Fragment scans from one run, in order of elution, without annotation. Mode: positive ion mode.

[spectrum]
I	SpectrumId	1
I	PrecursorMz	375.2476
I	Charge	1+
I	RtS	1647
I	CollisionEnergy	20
(86.0729 47)
(88.9576 47)
(104.9750 47)
(154.0767 152)
(167.9319 125)
(373.0594 47)
(375.2451 999)

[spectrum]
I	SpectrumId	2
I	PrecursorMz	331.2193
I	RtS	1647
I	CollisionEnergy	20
(43.0565 390)
(55.9336 804)
(57.0687 999)
(118.9924 292)
(131.9821 451)
(144.0265 439)
(147.0321 110)
(152.9021 597)
(167.0309 463)
(169.9174 110)
(192.9091 597)
(231.2638 110)
(254.9500 426)
(275.1285 463)
(282.2343 110)
(292.9434 110)
(297.7134 110)
(299.0382 110)
(314.3130 110)
(317.8787 110)
(331.2176 256)

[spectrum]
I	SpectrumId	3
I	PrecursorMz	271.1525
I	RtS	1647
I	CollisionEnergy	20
(45.0331 941)
(74.9416 980)
(86.1050 173)
(102.8856 173)
(113.9768 999)
(254.2345 596)

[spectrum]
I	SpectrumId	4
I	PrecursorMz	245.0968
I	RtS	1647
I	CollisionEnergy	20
(84.9595 999)
(86.0846 230)
(142.8956 819)
(162.2052 230)
(225.1783 230)

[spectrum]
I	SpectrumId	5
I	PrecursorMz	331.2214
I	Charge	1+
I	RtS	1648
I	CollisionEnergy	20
(43.0533 999)
(55.9333 428)
(57.0678 462)
(86.9618 76)
(115.8686 201)
(130.9766 311)
(146.8607 319)
(163.9759 311)
(235.2581 76)
(255.1199 76)
(256.0849 76)
(313.2667 277)
(323.2535 76)
(331.2235 294)

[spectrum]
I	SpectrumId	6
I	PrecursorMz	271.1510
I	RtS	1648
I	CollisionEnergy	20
(47.9621 176)
(55.0550 999)
(123.9445 725)
(126.0902 568)
(137.9668 490)
(189.0295 176)
(208.9191 176)
(209.1253 725)
(210.9367 803)
(226.2102 176)
(252.7756 176)
(254.2456 333)

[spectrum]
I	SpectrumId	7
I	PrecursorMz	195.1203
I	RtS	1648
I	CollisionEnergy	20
(45.0331 802)
(57.8037 136)
(58.0631 999)
(70.0644 500)
(151.2354 136)
(161.3096 136)
(166.6754 136)

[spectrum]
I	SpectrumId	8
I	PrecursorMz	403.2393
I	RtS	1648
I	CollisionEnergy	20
(141.9950 166)
(143.1210 166)
(164.1544 999)
(169.1316 166)
(219.9752 166)
(276.9447 647)
(305.8575 888)
(403.2435 833)

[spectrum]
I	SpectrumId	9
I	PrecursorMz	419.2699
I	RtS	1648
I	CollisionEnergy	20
(183.0099 680)
(220.2457 191)
(323.9036 850)
(361.1828 999)
(419.2736 914)

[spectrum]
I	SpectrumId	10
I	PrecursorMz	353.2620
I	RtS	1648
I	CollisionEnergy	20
(43.9888 844)
(93.0685 706)
(121.0622 482)
(141.9178 999)
(210.2160 155)
(250.8969 655)
(284.7138 155)
(290.6988 155)

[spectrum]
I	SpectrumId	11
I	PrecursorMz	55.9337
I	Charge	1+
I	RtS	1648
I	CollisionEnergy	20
(45.8034 47)
(48.0928 47)
(55.9342 999)

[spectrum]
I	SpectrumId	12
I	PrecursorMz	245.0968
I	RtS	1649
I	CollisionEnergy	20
(41.0368 999)
(66.8998 98)
(72.9390 402)
(79.0553 369)
(120.9501 727)

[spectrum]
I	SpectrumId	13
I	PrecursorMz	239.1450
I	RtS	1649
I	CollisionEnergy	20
(45.0329 999)
(90.9580 42)
(146.9733 195)
(174.1682 42)
(210.1657 237)

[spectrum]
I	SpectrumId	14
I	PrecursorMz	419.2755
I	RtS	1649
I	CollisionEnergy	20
(83.0196 666)
(146.9577 115)
(215.9377 525)
(293.7833 115)
(419.2711 999)

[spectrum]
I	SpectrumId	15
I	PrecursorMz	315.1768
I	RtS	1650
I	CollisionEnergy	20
(45.0336 824)
(89.1445 225)
(93.1779 225)
(182.5895 225)
(209.9361 999)
(281.8383 225)

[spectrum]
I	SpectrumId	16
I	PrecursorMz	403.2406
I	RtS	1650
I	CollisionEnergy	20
(102.8728 138)
(115.9521 707)
(133.0989 553)
(239.7537 138)
(322.8015 138)
(338.0975 138)
(373.8180 492)
(403.2402 999)

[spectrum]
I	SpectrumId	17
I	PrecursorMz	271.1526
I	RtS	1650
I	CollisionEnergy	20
(90.1056 138)
(145.9609 384)
(148.9838 845)
(150.9302 138)
(180.9826 400)
(254.2468 999)
(256.0044 138)

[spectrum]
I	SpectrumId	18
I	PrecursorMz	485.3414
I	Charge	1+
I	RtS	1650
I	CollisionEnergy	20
(45.0334 999)
(63.9682 166)
(83.0197 925)
(104.0078 166)
(122.0660 537)
(137.0583 943)
(147.0801 721)
(194.1286 166)
(221.7691 166)
(338.8152 666)
(343.9141 721)
(395.1869 185)
(411.6969 166)
(421.6876 166)
(426.8770 592)
(430.6622 166)
(433.4849 166)
(435.1882 166)
(438.7365 166)

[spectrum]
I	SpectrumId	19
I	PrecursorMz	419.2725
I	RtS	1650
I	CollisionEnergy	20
(57.0696 203)
(120.8618 52)
(157.1842 52)
(187.1112 250)
(238.8153 52)
(245.1229 52)
(269.1245 52)
(291.3423 52)
(347.0104 52)
(400.3214 52)
(408.0312 52)
(419.2703 999)

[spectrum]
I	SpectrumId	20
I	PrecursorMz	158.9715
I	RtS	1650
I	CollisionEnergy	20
(56.1029 529)
(57.7835 999)
(67.9607 529)
(69.5061 529)
(146.3886 529)
(147.1617 529)
(152.5740 529)

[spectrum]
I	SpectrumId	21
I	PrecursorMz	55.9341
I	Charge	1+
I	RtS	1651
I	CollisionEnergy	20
(46.2555 166)
(55.9334 999)

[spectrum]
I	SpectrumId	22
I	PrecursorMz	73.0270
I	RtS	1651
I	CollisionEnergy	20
(55.9334 999)
(66.8150 264)

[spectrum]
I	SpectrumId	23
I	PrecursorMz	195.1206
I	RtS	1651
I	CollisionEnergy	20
(45.0331 999)
(47.3479 112)
(53.2970 101)
(69.8419 101)
(120.9655 101)
(142.7414 101)
(167.2400 101)
(179.2704 101)
(182.2414 101)

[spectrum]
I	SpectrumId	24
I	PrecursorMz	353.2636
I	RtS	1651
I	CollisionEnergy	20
(41.0379 533)
(44.0632 419)
(45.0317 999)
(240.9160 86)
(266.9906 238)

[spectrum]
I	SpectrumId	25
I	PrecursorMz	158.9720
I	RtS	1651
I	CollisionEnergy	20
(50.2283 58)
(56.2324 58)
(56.9418 999)
(59.0509 337)
(65.2898 58)
(77.8441 58)
(102.2234 58)
(133.5540 58)
(147.1846 58)

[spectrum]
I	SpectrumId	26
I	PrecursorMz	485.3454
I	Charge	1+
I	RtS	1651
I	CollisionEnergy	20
(45.0325 999)
(64.8891 140)
(71.0853 203)
(102.0074 140)
(146.0807 140)
(168.9967 140)
(251.7321 140)
(282.7999 437)
(291.2294 687)
(309.8981 140)
(365.8791 390)
(399.2969 140)
(405.8119 515)
(485.3461 187)

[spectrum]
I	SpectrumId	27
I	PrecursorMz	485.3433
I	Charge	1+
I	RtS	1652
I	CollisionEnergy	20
(71.0837 376)
(121.0623 670)
(150.8916 106)
(165.0892 999)
(291.2241 329)
(328.9000 212)
(351.9467 106)
(359.2054 400)
(361.8486 364)
(372.8658 423)
(387.1483 106)
(399.4727 106)
(428.2261 294)

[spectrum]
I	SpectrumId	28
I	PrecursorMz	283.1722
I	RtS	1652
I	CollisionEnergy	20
(41.0459 542)
(43.0547 521)
(44.0119 350)
(45.0331 999)
(79.0540 293)
(81.1073 64)
(116.0755 64)
(121.0989 450)
(135.1168 228)
(138.9845 178)
(139.1258 300)
(156.9731 314)
(179.0160 385)
(195.5107 64)
(250.9074 64)
(259.2132 64)

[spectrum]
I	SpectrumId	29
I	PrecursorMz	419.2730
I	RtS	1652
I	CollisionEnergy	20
(226.1109 200)
(235.8515 200)
(294.8680 733)
(299.2394 200)
(314.7479 200)
(320.7265 200)
(329.4089 200)
(331.8842 311)
(419.2762 999)

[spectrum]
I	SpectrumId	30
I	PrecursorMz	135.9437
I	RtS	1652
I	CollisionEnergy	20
(54.8177 999)
(129.3696 999)

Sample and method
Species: Homo sapiens
Acquired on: Bruker TIMS tof MS
Preparation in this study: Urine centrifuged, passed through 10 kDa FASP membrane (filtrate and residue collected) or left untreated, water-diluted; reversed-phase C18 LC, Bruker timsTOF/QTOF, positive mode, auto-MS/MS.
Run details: extract: FASP residue (concentrate); material: urine; chromatography: Reversed phase; Bruker Intensity Solo 1.8 C18-2 (2.1 × 100 mm 1.8 μm 90 Å)
Title: Evaluation of FASP protocol for a mass spectrometry based multiomics analysis of urine sample
